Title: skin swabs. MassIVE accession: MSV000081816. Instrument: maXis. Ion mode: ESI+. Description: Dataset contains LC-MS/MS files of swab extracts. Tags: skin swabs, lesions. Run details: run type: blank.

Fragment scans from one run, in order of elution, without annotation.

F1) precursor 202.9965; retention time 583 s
strong (>30%): 178.958 179.984 180.952 143.977 161.966 185.105 169.936 142.087 145.983 160.952
medium (5-30%): 163.057 135.989 111.052
weak (<5%): 181.975

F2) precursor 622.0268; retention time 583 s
strong (>30%): 622.034
medium (5-30%): 525.213 331.959 596.009 176.073 478.968 469.373 249.128 289.951 201.932 268.927 190.903 619.430 453.731 249.935 306.285 597.927 466.426 229.064
weak (<5%): 497.393 473.889 477.979 287.943 269.936 558.008 393.984 294.273 457.985 135.926 539.269 469.144 424.362 578.958 324.321 559.525 311.942

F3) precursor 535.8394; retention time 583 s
strong (>30%): 489.812 318.789 471.795 282.281 408.793 363.794
medium (5-30%): 289.789 361.793 494.814 273.800 490.808 319.800 453.782 472.790 362.171 492.824 316.801 426.794 245.017 444.805 190.878 421.236 300.310 477.321 413.802 343.822 447.779 215.787 274.793 172.894 354.814 409.793 382.829 361.846 308.772 415.787

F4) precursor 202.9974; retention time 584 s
strong (>30%): 161.971 202.995 184.098 156.992 197.984 133.979
medium (5-30%): 117.979 114.956 180.951 179.982 115.973 161.001 146.082 162.102 162.945

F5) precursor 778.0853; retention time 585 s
strong (>30%): 693.988 371.098
medium (5-30%): 449.967 561.961 447.113 694.989 309.292 736.052 500.021 359.025 538.980 282.249 297.932 81.029 185.963 267.001 429.226 167.031 696.958 225.933 739.466 317.936 338.810 697.773 741.237 561.197 621.901 463.677 730.400 207.019 236.138 244.919 446.119 670.467 301.058 445.128

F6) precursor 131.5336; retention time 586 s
strong (>30%): 111.019 121.968 128.957 112.017 103.953 101.018 126.965 116.970
medium (5-30%): 117.964

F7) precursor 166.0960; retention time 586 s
strong (>30%): 166.097
medium (5-30%): 102.954

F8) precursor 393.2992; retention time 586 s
strong (>30%): 393.298
medium (5-30%): 330.795 380.983 214.894 228.118 369.870 214.014 208.035 149.027 391.234 156.986 240.103 331.169 350.904 297.085 167.178 374.345
weak (<5%): 331.741 225.122

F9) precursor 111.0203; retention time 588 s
strong (>30%): 97.007 111.019

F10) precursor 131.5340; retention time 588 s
strong (>30%): 101.014 121.981 116.948

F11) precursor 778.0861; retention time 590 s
strong (>30%): 693.988 736.038
medium (5-30%): 317.958 244.014 299.058 778.087 266.994 447.236 298.025 737.044 340.919 178.880 348.947 190.904 340.702 417.060 165.084 381.952 450.960 540.042 401.338 561.955 471.796 742.704 545.959 355.082 650.357 692.519 738.455 325.170 677.742 731.088 741.878 776.057 225.068 724.955

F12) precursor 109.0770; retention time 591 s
strong (>30%): 109.081
weak (<5%): 109.386

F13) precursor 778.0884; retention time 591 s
strong (>30%): 694.012 778.086 736.031 513.985 694.987
medium (5-30%): 697.014 429.952 761.688 450.948 317.937 695.992 703.150 327.977 541.958 644.165 443.836 488.875 196.073 251.199 408.797 500.985 707.738 389.977 225.931 260.039 521.954 740.944 386.218 381.224 450.094 449.966 519.136 453.778 267.799 522.368 743.742

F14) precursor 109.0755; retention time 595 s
strong (>30%): 109.075
medium (5-30%): 97.513 80.936

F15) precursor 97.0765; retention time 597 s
strong (>30%): 97.077
medium (5-30%): 97.173

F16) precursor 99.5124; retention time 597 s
strong (>30%): 88.004 97.010 98.001 76.933
medium (5-30%): 78.998 87.006 91.006 89.000 83.995 79.997

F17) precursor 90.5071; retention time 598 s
strong (>30%): 88.004 87.006 89.002 79.997
medium (5-30%): 83.997 78.999 77.998 82.995
weak (<5%): 88.094

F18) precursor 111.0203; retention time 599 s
strong (>30%): 111.021 87.004 99.014
medium (5-30%): 77.999 88.004 100.011 90.008 89.001 97.012 82.999 96.012 79.000
weak (<5%): 91.008 81.938 105.019 78.039 98.947 101.956 88.021 100.961 109.019

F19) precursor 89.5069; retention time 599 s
strong (>30%): 87.004 77.999
medium (5-30%): 82.997 88.002

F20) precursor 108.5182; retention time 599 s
strong (>30%): 87.004 89.007 77.003 98.016
medium (5-30%): 76.003 90.951 77.996 81.997 88.950 81.939 87.118

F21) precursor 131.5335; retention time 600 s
strong (>30%): 113.964 90.905 86.098 110.013 111.018 121.964 90.947
medium (5-30%): 117.961 90.982 108.912 111.136 113.940 112.019

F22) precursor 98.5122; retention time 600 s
strong (>30%): 87.004 97.009
medium (5-30%): 82.998 88.005 77.998 89.998 96.002 78.996 87.035 88.023 85.947 79.017
weak (<5%): 89.047 90.065

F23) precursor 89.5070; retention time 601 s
strong (>30%): 87.004
medium (5-30%): 77.998 82.998 88.002 79.999
weak (<5%): 81.937 78.997 78.046 74.996 87.084
